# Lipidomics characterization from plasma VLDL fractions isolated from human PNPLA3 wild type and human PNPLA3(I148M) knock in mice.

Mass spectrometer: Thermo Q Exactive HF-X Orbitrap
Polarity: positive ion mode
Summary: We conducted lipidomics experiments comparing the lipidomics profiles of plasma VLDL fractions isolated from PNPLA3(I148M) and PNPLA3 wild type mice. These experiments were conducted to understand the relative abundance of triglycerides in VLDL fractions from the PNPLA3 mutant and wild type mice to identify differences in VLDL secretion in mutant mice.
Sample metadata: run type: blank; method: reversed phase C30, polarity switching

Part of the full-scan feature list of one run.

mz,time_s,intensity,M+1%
540.447,414,8.4e5,-
600.469,414,5.6e5,-
644.495,414,5.2e5,-
746.563,414,4.0e5,-
716.552,414,3.3e5,42
497.424,414,2.6e5,-
513.419,414,2.4e5,-
391.284,416,1.3e6,-
556.442,416,6.5e5,32
790.589,416,3.0e5,-
527.435,420,4.6e5,-
628.500,422,6.0e5,-
392.288,422,3.5e5,-
395.356,422,2.6e5,-
659.514,427,3.5e5,-
739.574,432,3.8e5,51
699.604,438,9.7e5,-
452.395,438,6.0e5,-
747.683,439,2.5e5,-
789.683,441,1.1e6,53
718.647,441,9.0e5,47
700.607,441,4.8e5,-
665.597,441,3.7e5,-
701.620,442,1.6e7,49
723.601,442,7.1e6,49
413.266,442,1.2e6,29
721.586,442,7.4e5,-
745.657,442,5.6e5,-
683.609,442,4.3e5,-
746.676,443,4.2e5,-
679.635,444,3.1e5,-
703.631,446,5.2e6,40
702.214,446,4.6e5,64
406.329,446,3.9e5,-
681.651,447,6.5e6,48
725.688,447,2.8e5,-
722.589,454,3.7e5,-
454.293,455,2.9e5,40
288.922,457,2.7e5,-
705.639,463,4.8e5,-
338.342,474,1.6e6,-
339.345,479,3.9e5,-
729.651,502,5.6e5,-
751.633,503,2.7e5,-
776.233,517,3.4e5,71
360.323,518,5.3e5,-
730.654,520,2.8e5,-
466.535,582,4.9e5,38
393.339,585,1.1e6,-
850.251,593,2.6e5,68
395.350,607,4.0e5,24
679.575,615,1.5e6,47
657.593,616,2.5e6,48
674.620,619,4.1e5,-
659.604,624,5.6e5,38
637.625,625,6.1e5,45
299.110,631,4.6e5,-
745.657,631,4.0e5,-
683.609,648,6.2e5,52
705.591,653,3.4e5,-
536.166,657,1.9e6,48
493.473,661,6.0e5,-
494.566,678,2.0e6,40
494.476,685,2.2e5,-
744.700,723,4.5e5,-
730.681,723,4.0e5,73
685.625,724,2.7e7,51
707.606,724,1.4e7,48
667.614,724,1.7e6,48
745.699,724,5.2e5,43
744.672,724,4.6e5,-
770.690,724,4.5e5,32
743.678,724,4.3e5,-
705.591,724,4.1e5,55
755.677,724,3.4e5,46
758.678,724,2.9e5,-
700.636,724,2.4e5,-
702.652,725,3.9e6,43
773.688,725,3.2e6,50
729.662,725,1.1e6,36
769.692,725,3.3e5,-
859.762,726,3.9e5,54
666.659,728,3.0e6,-
688.640,728,2.3e6,21
753.719,728,3.2e5,-
508.582,728,2.8e5,53
665.656,730,6.3e6,-
687.635,732,5.6e6,-
667.662,738,7.3e5,-
521.505,740,5.5e5,-
610.185,747,4.7e6,54
466.405,769,2.3e5,-
727.466,776,3.4e5,-
802.498,776,3.1e5,-
687.442,776,2.7e5,-
522.598,777,5.6e6,42
708.511,777,2.4e5,65
663.454,778,8.4e6,43
680.481,778,6.2e6,46
751.518,778,3.2e6,48
685.436,778,2.5e6,47
726.463,778,6.9e5,-
707.492,778,4.9e5,-
747.523,778,4.6e5,-
736.507,778,4.1e5,-
837.591,778,3.9e5,61
776.546,778,3.2e5,-
733.507,778,2.4e5,43
723.511,779,1.2e6,53
801.495,779,5.4e5,-
748.521,779,5.1e5,46
833.570,779,2.6e5,63
701.410,779,2.4e5,-
477.478,787,2.5e5,-
522.508,819,2.3e5,-
780.635,820,3.2e5,54
684.204,822,7.7e6,67
536.613,826,4.5e5,37
735.638,830,9.9e5,54
730.685,830,3.1e5,49
713.656,831,1.4e6,52
665.582,831,5.0e5,44
801.720,831,2.4e5,-
693.687,834,3.7e5,51
715.667,836,4.6e5,43
537.536,866,3.2e5,43
1027.914,871,6.6e5,79
1042.929,871,5.5e5,101
983.876,872,2.6e7,68
1005.858,872,1.2e7,71
1000.902,872,2.1e6,70
1071.940,872,1.7e6,77
1021.831,872,6.4e5,67
1068.942,872,3.5e5,72
1041.929,872,3.3e5,-
1158.012,872,2.8e5,69
245.963,872,2.4e5,-
998.887,872,2.3e5,-
1067.944,872,2.3e5,-
550.629,873,6.4e6,44
981.860,873,4.6e5,65
1003.842,874,4.5e5,79
963.907,875,5.5e6,69
560.525,883,2.4e5,-
647.559,886,3.4e5,35
758.222,902,4.2e6,74
227.070,909,6.5e5,-
225.171,918,4.2e6,-
1011.907,939,2.4e5,78
261.066,942,3.7e5,-
663.580,949,6.1e5,48
658.625,949,5.3e5,51
641.598,950,3.8e5,40
643.611,950,2.3e5,-
549.536,952,2.9e5,-
832.241,972,2.8e6,80
565.567,973,6.2e5,34
587.549,973,3.9e5,42
506.472,989,3.4e5,-
588.556,990,2.8e5,-
505.509,993,4.4e5,-
648.572,996,3.4e5,59
906.260,1020,2.1e6,88
246.101,1021,6.6e5,-
226.174,1025,5.2e5,-
691.611,1028,3.4e6,46
686.657,1028,2.9e6,42
669.629,1028,1.8e6,53
649.661,1028,1.1e6,46
671.642,1028,9.0e5,41
757.693,1028,8.4e5,50
552.478,1029,4.8e5,40
961.831,1029,4.0e5,64
939.849,1029,3.6e5,69
729.688,1029,3.3e5,46
577.568,1032,3.1e5,-
549.485,1032,2.2e5,-
593.598,1052,3.1e5,34
615.581,1052,2.4e5,54
980.279,1058,1.9e6,95
961.832,1061,7.1e5,94
939.850,1061,6.6e5,71
676.603,1068,2.7e5,54
563.534,1069,3.1e5,-
967.881,1078,3.2e6,71
989.863,1078,2.9e6,78
947.912,1078,1.0e6,71
1055.945,1078,3.5e5,95
230.124,1081,3.8e5,-
1055.299,1089,1.7e6,96
1054.298,1089,1.6e6,-
533.541,1089,3.8e5,-
719.647,1091,4.1e5,42
714.689,1091,2.9e5,-
967.881,1110,5.5e6,67
989.863,1110,5.5e6,69
947.912,1110,1.3e6,62
984.906,1110,9.7e5,78
1055.945,1110,6.4e5,78
1026.931,1110,2.4e5,80
1128.317,1115,1.4e6,111
255.218,1120,2.3e5,-
227.187,1135,2.7e5,-
209.176,1149,1.4e6,-
700.607,1150,3.2e5,-
1017.895,1152,3.1e5,75
995.912,1152,2.8e5,69
591.565,1169,3.0e5,-
561.572,1173,3.1e5,-
212.159,1199,2.4e5,-
268.014,1214,5.5e5,-
413.266,1220,5.6e5,-
619.596,1221,3.0e5,-
589.603,1223,2.7e5,-
953.898,1230,2.3e5,-
973.868,1231,6.5e5,66
968.917,1231,5.1e5,72
204.159,1234,2.3e5,-
820.740,1251,2.4e5,-
898.787,1252,4.6e5,-
899.790,1255,2.6e5,-
705.585,1257,6.0e5,46
700.633,1257,5.9e5,-
851.681,1262,7.0e5,64
900.802,1275,1.1e6,68
647.628,1275,2.4e5,-
874.786,1277,3.5e5,54
785.669,1280,3.8e5,-
683.657,1285,4.2e5,-
406.329,1288,4.7e5,-
617.635,1288,2.4e5,-
916.833,1289,2.4e5,-
374.303,1290,4.8e5,-
942.850,1295,5.9e5,71
902.818,1298,2.9e6,70
907.773,1298,3.7e5,73
973.856,1298,2.4e5,65
336.311,1299,3.9e5,-
876.802,1300,5.3e5,77
294.155,1306,2.4e5,-
380.337,1309,6.5e5,-
409.255,1309,2.9e5,-
725.688,1309,2.3e5,-
344.228,1313,3.1e5,-
350.326,1315,9.4e5,-
659.604,1315,2.9e5,-
944.865,1316,1.3e6,69
246.128,1322,4.3e5,-
904.833,1326,4.8e5,57
439.382,1334,5.2e5,25
203.139,1337,3.3e5,-
244.191,1338,6.2e5,-
785.688,1339,2.5e5,-
410.348,1340,1.8e6,-
438.379,1340,1.7e6,-
422.341,1340,1.1e6,-
729.656,1340,3.2e5,51
875.756,1340,2.4e5,-
717.614,1341,2.7e5,-
271.227,1343,3.4e5,-
213.098,1343,3.1e5,-
367.325,1344,5.8e5,-
746.660,1346,2.5e5,-
392.313,1347,4.1e5,-
789.683,1348,8.7e5,-
254.094,1348,5.2e5,-
232.112,1350,4.1e5,-
444.324,1350,2.8e5,-
305.268,1351,1.7e6,-
790.687,1351,5.3e5,26
759.673,1351,3.4e5,-
244.166,1352,2.8e5,-
679.635,1353,2.3e5,-
713.656,1353,2.3e5,-
349.295,1354,1.4e6,-
376.319,1354,6.0e5,-
760.666,1354,5.7e5,-
745.655,1354,5.6e5,-
474.390,1354,4.7e5,-
747.523,1354,4.1e5,76
390.298,1354,2.7e5,-
369.349,1354,2.5e5,-
253.091,1361,5.5e6,-
267.106,1365,5.3e6,-
250.988,1365,9.9e5,-
311.045,1365,9.0e5,-
395.351,1365,5.9e5,-
722.589,1365,5.8e5,-
658.597,1365,4.7e5,-
290.234,1365,3.0e5,-
265.127,1365,2.5e5,-
363.310,1366,3.3e5,-
339.051,1366,3.1e5,-
231.159,1367,3.7e5,-
319.172,1368,3.8e5,-
512.301,1370,3.2e5,-
207.085,1372,3.7e5,-
1070.059,1375,2.8e5,-
1098.090,1376,2.4e5,-
510.404,1377,2.3e5,-
310.235,1378,6.6e5,-
277.128,1378,3.3e5,-
321.264,1378,2.3e5,-
340.332,1378,2.3e5,-
227.100,1379,4.0e5,-
279.093,1379,2.6e5,-
248.124,1379,2.4e5,-
517.257,1380,5.1e5,-
350.266,1382,4.0e5,-
411.351,1384,4.5e5,-
814.715,1384,2.8e5,-
388.254,1384,2.4e5,-
271.151,1385,2.4e6,-
359.167,1385,3.7e5,-
436.357,1386,6.6e5,-
331.112,1386,4.7e5,-
209.154,1386,3.0e5,-
213.110,1387,4.4e5,-
266.173,1395,3.3e5,-
394.351,1396,1.7e6,-
281.122,1396,3.5e5,-
272.155,1397,3.5e5,-
408.309,1399,1.4e6,-
377.326,1399,5.9e5,-
408.368,1399,5.3e5,-
761.671,1399,2.8e5,-
215.175,1399,2.4e5,-
294.155,1400,2.5e5,-
723.602,1401,1.1e7,-
721.586,1401,1.0e6,-
985.884,1401,6.9e5,-
306.272,1401,3.3e5,-
333.300,1403,4.1e5,-
285.131,1406,9.6e5,-
498.400,1407,4.4e5,-
667.614,1407,3.5e5,-
268.110,1408,5.3e5,-
283.080,1408,3.2e5,-
421.352,1409,2.3e5,-
415.211,1410,3.1e5,-
751.633,1410,2.6e5,-
766.717,1410,2.4e5,-
338.342,1410,2.2e6,25
443.183,1410,4.4e5,-
703.631,1413,6.0e6,-
707.607,1413,4.0e6,-
366.321,1413,2.4e6,-
276.107,1413,4.4e5,-
248.135,1413,2.6e5,-
393.332,1414,3.3e5,-
699.604,1415,7.8e5,-
683.609,1415,5.8e5,-
352.321,1416,4.4e5,-
268.102,1417,2.8e5,-
309.130,1418,2.5e5,-
704.636,1423,2.7e6,-
213.196,1425,5.1e5,-
283.224,1430,3.8e5,-
245.124,1431,4.2e6,-
304.249,1431,4.5e5,-
680.579,1431,4.1e5,-
279.106,1432,3.9e5,-
455.377,1432,2.9e5,-
1071.062,1432,2.4e5,-
984.878,1436,1.1e6,-
393.320,1436,4.2e5,-
437.360,1436,3.2e5,-
227.212,1436,3.2e5,-
483.272,1436,2.3e5,-
409.312,1437,4.0e5,-
700.606,1437,3.9e5,-
968.884,1438,2.6e5,-
787.688,1441,2.5e5,-
220.106,1441,2.3e5,-
234.097,1444,9.3e5,-
360.324,1444,2.6e5,-
270.243,1445,3.5e5,-
265.091,1446,3.5e5,-
297.167,1446,2.3e5,-
231.094,1449,3.0e5,-
272.970,1449,2.4e5,-
546.285,1450,4.0e5,36
255.106,1451,1.0e6,-
409.198,1452,2.7e5,-
369.298,1452,2.9e5,-
282.117,1456,2.9e5,-
287.147,1456,2.7e5,-
219.145,1457,2.9e5,-
425.366,1458,2.9e5,-
425.287,1458,2.4e5,-
665.599,1461,2.6e5,-
280.097,1462,3.1e5,-
250.178,1464,1.0e6,-
679.575,1465,8.1e5,-
282.279,1465,4.6e5,-
336.326,1467,3.5e5,-
304.121,1467,2.3e5,-
709.613,1472,5.9e5,-
229.155,1472,4.5e5,-
986.890,1472,3.8e5,-
